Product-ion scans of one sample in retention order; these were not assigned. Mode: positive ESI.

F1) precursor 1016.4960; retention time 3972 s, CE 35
308.227: 35%; 358.212: 2%; 461.441: 9%; 529.485: 11%; 622.408: 9%; 663.531: 2%; 689.307: 10%; 707.306: 16%; 725.350: 20%; 761.672: 3%; 779.526: 6%; 784.364: 6%; 818.221: 8%; 825.196: 3%; 836.262: 38%; 851.197: 4%; 854.358: 100%; 869.220: 7%; 887.325: 25%; 941.376: 11%; 979.897: 3%; 980.585: 4%; 998.248: 32%

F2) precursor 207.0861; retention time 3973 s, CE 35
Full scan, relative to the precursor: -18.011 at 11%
83.023: 4%; 88.928: 10%; 110.955: 8%; 122.955: 2%; 128.867: 25%; 133.031: 26%; 145.041: 18%; 146.817: 20%; 151.000: 50%; 161.026: 4%; 165.035: 3%; 171.062: 2%; 176.021: 8%; 177.125: 5%; 179.055: 5%; 189.004: 100%; 191.037: 2%

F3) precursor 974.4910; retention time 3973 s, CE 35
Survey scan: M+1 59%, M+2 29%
487.381: 2%; 647.211: 3%; 665.398: 50%; 683.263: 18%; 737.472: 4%; 776.430: 4%; 794.402: 9%; 812.341: 100%; 827.354: 8%; 845.301: 7%; 899.556: 3%; 956.494: 5%

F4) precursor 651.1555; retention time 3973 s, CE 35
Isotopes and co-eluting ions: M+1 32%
271.060: 100%; 272.133: 93%; 434.114: 9%; 476.102: 3%; 502.085: 3%; 519.079: 28%; 520.153: 100%; 566.222: 12%; 634.216: 7%

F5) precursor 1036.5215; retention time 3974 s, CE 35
691.638: 2%; 735.164: 3%; 814.285: 6%; 838.597: 4%; 874.568: 3%; 915.362: 3%; 959.917: 2%; 1000.398: 37%; 1017.071: 3%; 1017.877: 3%; 1018.487: 100%

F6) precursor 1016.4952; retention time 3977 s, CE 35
308.077: 41%; 358.170: 2%; 461.297: 11%; 470.161: 4%; 511.388: 4%; 529.394: 8%; 689.436: 12%; 707.439: 13%; 725.308: 19%; 768.374: 2%; 779.337: 5%; 784.252: 3%; 812.101: 3%; 818.580: 12%; 825.266: 2%; 836.273: 22%; 851.381: 5%; 854.264: 100%; 869.196: 6%; 887.340: 27%; 941.450: 8%; 980.233: 6%; 998.217: 31%

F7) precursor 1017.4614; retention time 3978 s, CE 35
308.208: 61%; 309.165: 11%; 340.678: 3%; 341.354: 4%; 377.146: 3%; 443.478: 3%; 461.280: 7%; 462.430: 8%; 470.273: 6%; 512.585: 5%; 529.427: 8%; 548.566: 4%; 689.430: 3%; 690.492: 16%; 707.332: 9%; 708.348: 11%; 725.014: 5%; 726.325: 19%; 744.501: 3%; 780.477: 5%; 818.849: 7%; 819.604: 10%; 826.267: 4%; 836.211: 12%; 837.435: 38%; 852.465: 8%; 854.203: 55%; 855.384: 100%; 869.610: 5%; 870.350: 9%; 887.375: 15%; 888.228: 23%; 942.381: 8%; 981.448: 16%; 998.346: 17%; 999.396: 42%

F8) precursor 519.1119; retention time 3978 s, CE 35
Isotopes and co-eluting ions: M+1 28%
271.081: 100%; 433.048: 23%; 475.160: 3%; 501.169: 2%

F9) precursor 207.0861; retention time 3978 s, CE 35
69.006: 6%; 83.013: 3%; 89.010: 11%; 99.017: 3%; 110.862: 8%; 128.933: 30%; 132.999: 28%; 145.087: 15%; 151.034: 52%; 161.012: 3%; 164.945: 5%; 174.977: 2%; 176.047: 10%; 177.188: 3%; 179.013: 7%; 188.970: 100%; 191.928: 3%

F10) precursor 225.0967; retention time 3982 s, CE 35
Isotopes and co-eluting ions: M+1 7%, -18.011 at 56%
80.954: 2%; 104.876: 8%; 123.126: 3%; 147.026: 4%; 153.052: 3%; 154.996: 2%; 161.095: 5%; 164.914: 9%; 166.993: 8%; 169.071: 3%; 177.125: 3%; 179.071: 6%; 181.106: 6%; 182.124: 3%; 183.077: 7%; 183.994: 21%; 189.076: 16%; 193.097: 4%; 197.137: 6%; 207.066: 100%; 208.072: 12%; 209.074: 24%

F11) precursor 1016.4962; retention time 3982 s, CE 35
308.050: 51%; 309.134: 14%; 341.209: 2%; 358.104: 4%; 452.118: 2%; 461.258: 10%; 462.334: 10%; 479.417: 3%; 512.202: 2%; 529.385: 8%; 530.464: 10%; 548.328: 3%; 640.619: 4%; 689.459: 3%; 690.293: 7%; 707.897: 14%; 708.700: 5%; 725.219: 7%; 726.284: 11%; 769.453: 2%; 780.160: 4%; 818.679: 6%; 819.595: 13%; 826.274: 7%; 836.336: 9%; 837.434: 34%; 854.443: 44%; 855.397: 100%; 870.362: 4%; 887.368: 15%; 888.259: 23%; 942.390: 12%; 963.123: 2%; 981.352: 8%; 998.370: 9%; 999.352: 52%

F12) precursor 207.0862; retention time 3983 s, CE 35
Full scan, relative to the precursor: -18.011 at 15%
69.002: 6%; 83.010: 4%; 88.991: 12%; 99.019: 3%; 100.972: 2%; 110.932: 10%; 128.985: 32%; 133.041: 29%; 145.055: 16%; 146.875: 24%; 149.114: 2%; 150.944: 57%; 161.071: 4%; 165.106: 5%; 171.054: 2%; 175.984: 10%; 176.967: 6%; 179.073: 8%; 189.080: 100%; 190.971: 2%

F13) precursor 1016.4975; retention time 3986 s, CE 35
308.077: 55%; 309.069: 12%; 358.014: 3%; 461.214: 4%; 462.383: 7%; 470.331: 4%; 529.409: 9%; 530.447: 7%; 689.841: 4%; 690.604: 3%; 707.453: 12%; 708.534: 11%; 725.304: 8%; 726.457: 12%; 761.593: 3%; 768.217: 2%; 769.499: 4%; 779.856: 3%; 801.431: 3%; 819.501: 9%; 826.224: 2%; 836.482: 10%; 837.328: 25%; 852.362: 4%; 854.318: 43%; 855.382: 100%; 870.532: 2%; 887.336: 11%; 888.292: 21%; 933.450: 3%; 941.525: 4%; 942.458: 7%; 980.452: 3%; 981.374: 12%; 998.374: 12%; 999.282: 44%

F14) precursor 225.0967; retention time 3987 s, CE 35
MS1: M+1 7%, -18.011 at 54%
104.994: 6%; 109.116: 2%; 110.868: 2%; 127.117: 2%; 136.871: 2%; 147.095: 5%; 149.142: 3%; 150.985: 3%; 161.043: 3%; 163.027: 6%; 165.106: 4%; 167.093: 2%; 168.867: 4%; 179.076: 8%; 180.907: 4%; 182.986: 9%; 183.936: 20%; 189.070: 15%; 197.074: 6%; 207.007: 100%; 208.132: 10%; 208.998: 20%

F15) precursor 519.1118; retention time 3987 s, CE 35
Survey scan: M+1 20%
271.022: 100%; 433.135: 20%; 475.135: 4%; 501.224: 4%

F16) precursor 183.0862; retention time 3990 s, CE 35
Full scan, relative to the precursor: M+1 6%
68.982: 4%; 98.996: 3%; 110.983: 3%; 128.925: 11%; 141.905: 4%; 146.991: 58%; 164.975: 100%

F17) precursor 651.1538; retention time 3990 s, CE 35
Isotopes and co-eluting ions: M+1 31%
271.010: 100%; 433.150: 6%; 475.152: 3%; 519.195: 65%; 565.066: 7%

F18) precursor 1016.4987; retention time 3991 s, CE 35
306.867: 3%; 308.123: 62%; 309.180: 15%; 341.278: 3%; 461.271: 7%; 462.418: 8%; 470.289: 3%; 471.258: 3%; 512.234: 3%; 529.424: 7%; 530.358: 7%; 663.996: 5%; 689.560: 3%; 690.273: 3%; 707.177: 3%; 708.473: 15%; 725.131: 12%; 726.218: 17%; 780.247: 4%; 819.253: 5%; 826.382: 3%; 836.316: 13%; 837.312: 34%; 852.550: 3%; 854.406: 44%; 855.398: 100%; 869.936: 4%; 870.582: 4%; 887.294: 6%; 888.342: 27%; 941.937: 9%; 942.594: 7%; 980.727: 3%; 981.441: 9%; 998.125: 4%; 999.331: 44%

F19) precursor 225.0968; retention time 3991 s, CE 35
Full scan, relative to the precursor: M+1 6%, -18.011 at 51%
99.951: 2%; 101.009: 2%; 104.909: 5%; 123.020: 4%; 132.997: 2%; 147.127: 3%; 149.064: 4%; 154.029: 2%; 154.938: 3%; 161.032: 4%; 163.033: 3%; 165.193: 4%; 167.066: 3%; 179.072: 12%; 181.021: 6%; 182.832: 13%; 183.913: 30%; 189.021: 18%; 197.164: 7%; 206.950: 100%; 208.003: 8%; 209.013: 24%; 210.044: 4%

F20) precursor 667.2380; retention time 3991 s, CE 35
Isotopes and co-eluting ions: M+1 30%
231.026: 16%; 237.219: 8%; 259.114: 13%; 264.801: 7%; 287.113: 89%; 297.098: 8%; 323.059: 17%; 352.958: 8%; 371.386: 40%; 381.003: 15%; 404.154: 9%; 429.348: 9%; 439.249: 8%; 451.316: 14%; 453.218: 20%; 465.156: 6%; 487.038: 10%; 494.512: 12%; 505.076: 100%; 508.412: 15%; 516.018: 10%; 521.561: 18%; 535.172: 53%; 551.182: 22%; 553.643: 20%; 572.731: 7%; 581.188: 29%; 593.368: 19%; 598.497: 7%; 605.402: 12%; 607.415: 10%; 609.298: 12%; 623.350: 18%; 631.250: 11%; 636.236: 7%; 649.195: 7%

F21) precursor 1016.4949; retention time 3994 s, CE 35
308.121: 54%; 309.191: 10%; 461.132: 7%; 462.329: 5%; 470.192: 4%; 511.319: 5%; 529.108: 3%; 530.439: 5%; 689.317: 7%; 690.464: 5%; 707.189: 5%; 708.305: 15%; 725.105: 9%; 726.257: 20%; 768.607: 4%; 780.316: 3%; 785.601: 3%; 819.302: 19%; 826.497: 4%; 836.080: 7%; 837.404: 34%; 854.159: 39%; 855.305: 100%; 869.605: 4%; 870.355: 11%; 887.510: 11%; 888.334: 23%; 897.401: 3%; 931.724: 5%; 941.307: 3%; 942.553: 6%; 945.898: 3%; 963.661: 4%; 981.511: 6%; 998.410: 14%; 999.306: 58%

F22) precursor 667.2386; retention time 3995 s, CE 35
236.990: 17%; 287.177: 78%; 288.852: 14%; 301.337: 12%; 309.265: 13%; 311.321: 16%; 321.261: 25%; 323.250: 21%; 358.049: 18%; 365.327: 17%; 395.383: 20%; 409.410: 22%; 419.364: 14%; 449.217: 30%; 451.091: 14%; 453.803: 19%; 455.214: 30%; 467.681: 42%; 470.962: 17%; 493.245: 12%; 504.870: 100%; 505.548: 17%; 517.068: 66%; 535.333: 67%; 537.717: 24%; 539.490: 11%; 574.388: 43%; 582.051: 12%; 609.182: 35%; 617.933: 48%; 620.812: 27%; 621.414: 12%; 633.246: 26%; 635.401: 16%; 648.708: 40%; 649.534: 52%

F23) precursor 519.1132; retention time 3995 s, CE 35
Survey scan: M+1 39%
271.054: 100%; 433.123: 24%; 475.026: 5%; 501.236: 4%

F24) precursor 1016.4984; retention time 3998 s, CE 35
308.065: 46%; 419.214: 2%; 461.437: 11%; 470.274: 5%; 529.449: 7%; 689.325: 7%; 707.398: 14%; 725.212: 19%; 779.380: 3%; 818.378: 9%; 825.379: 5%; 836.333: 30%; 851.411: 2%; 854.326: 100%; 869.132: 6%; 887.223: 17%; 930.225: 3%; 941.316: 6%; 980.219: 5%; 998.246: 43%

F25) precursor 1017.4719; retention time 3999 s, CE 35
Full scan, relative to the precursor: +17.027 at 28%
308.163: 55%; 309.133: 16%; 340.839: 4%; 355.342: 4%; 358.179: 4%; 416.376: 3%; 461.782: 7%; 465.317: 3%; 470.245: 3%; 471.142: 3%; 511.382: 3%; 512.483: 5%; 529.735: 8%; 563.580: 2%; 689.579: 5%; 707.199: 5%; 708.530: 14%; 725.284: 8%; 726.356: 19%; 769.707: 2%; 780.642: 2%; 785.470: 4%; 818.511: 2%; 819.403: 7%; 836.534: 11%; 837.403: 30%; 852.390: 6%; 854.259: 41%; 855.261: 100%; 870.064: 9%; 888.066: 30%; 933.637: 2%; 942.294: 4%; 981.260: 10%; 998.094: 4%; 999.255: 37%

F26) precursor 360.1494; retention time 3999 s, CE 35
107.093: 4%; 121.142: 5%; 126.931: 5%; 134.143: 6%; 188.116: 2%; 198.186: 9%; 199.984: 2%; 216.956: 4%; 225.825: 2%; 226.980: 4%; 229.156: 2%; 235.130: 3%; 243.175: 10%; 259.259: 3%; 268.797: 3%; 274.790: 3%; 282.099: 4%; 288.883: 4%; 297.357: 3%; 300.876: 7%; 313.276: 7%; 314.157: 5%; 315.731: 3%; 318.834: 6%; 324.674: 36%; 341.337: 100%; 342.301: 73%; 343.087: 43%; 345.122: 3%

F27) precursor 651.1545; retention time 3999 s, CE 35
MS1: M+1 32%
271.119: 100%; 272.002: 96%; 403.271: 3%; 404.106: 4%; 433.018: 3%; 434.208: 7%; 476.218: 5%; 519.166: 29%; 520.124: 88%; 565.091: 4%; 566.247: 11%; 633.982: 5%; 634.889: 2%; 637.232: 2%

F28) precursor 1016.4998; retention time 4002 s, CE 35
308.166: 56%; 358.141: 3%; 437.524: 4%; 461.342: 14%; 470.285: 10%; 529.445: 10%; 547.462: 2%; 689.542: 5%; 707.443: 11%; 725.307: 21%; 750.546: 2%; 761.532: 4%; 768.408: 4%; 779.615: 3%; 818.367: 12%; 825.420: 3%; 836.380: 30%; 851.366: 5%; 854.208: 100%; 869.255: 5%; 887.206: 19%; 930.399: 2%; 941.290: 10%; 980.159: 10%; 980.772: 4%; 998.278: 45%

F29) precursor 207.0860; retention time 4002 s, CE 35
68.979: 6%; 82.951: 3%; 89.016: 9%; 98.996: 3%; 100.912: 3%; 110.965: 7%; 129.050: 26%; 132.994: 29%; 145.028: 17%; 146.951: 21%; 149.018: 2%; 151.038: 55%; 161.058: 3%; 165.050: 3%; 176.136: 10%; 177.069: 3%; 179.002: 5%; 188.999: 100%; 192.113: 3%

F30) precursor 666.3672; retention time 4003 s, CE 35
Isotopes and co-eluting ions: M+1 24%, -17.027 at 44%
272.807: 4%; 280.971: 7%; 283.257: 11%; 288.229: 9%; 307.260: 6%; 308.106: 6%; 321.063: 7%; 325.119: 47%; 356.056: 10%; 370.123: 4%; 382.333: 8%; 386.208: 8%; 428.223: 4%; 437.443: 3%; 439.227: 9%; 440.456: 16%; 449.396: 4%; 453.469: 9%; 468.489: 10%; 474.973: 6%; 480.440: 6%; 485.575: 9%; 486.374: 19%; 489.411: 7%; 518.825: 25%; 530.395: 6%; 532.465: 14%; 541.368: 16%; 559.816: 19%; 620.596: 15%; 622.336: 12%; 631.007: 10%; 631.656: 6%; 636.351: 16%; 648.147: 100%; 649.204: 35%

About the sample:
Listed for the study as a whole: Petroselinum crispum, blank sample
Instrument: LTQ-FT (Thermo Fisher Scientific)
Sample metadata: treatment: greenhouse grown; cultivar: Paramount; tissue: shoot; organism: Petroselinum crispum
Title: LC-MS analysis of parsley
Repository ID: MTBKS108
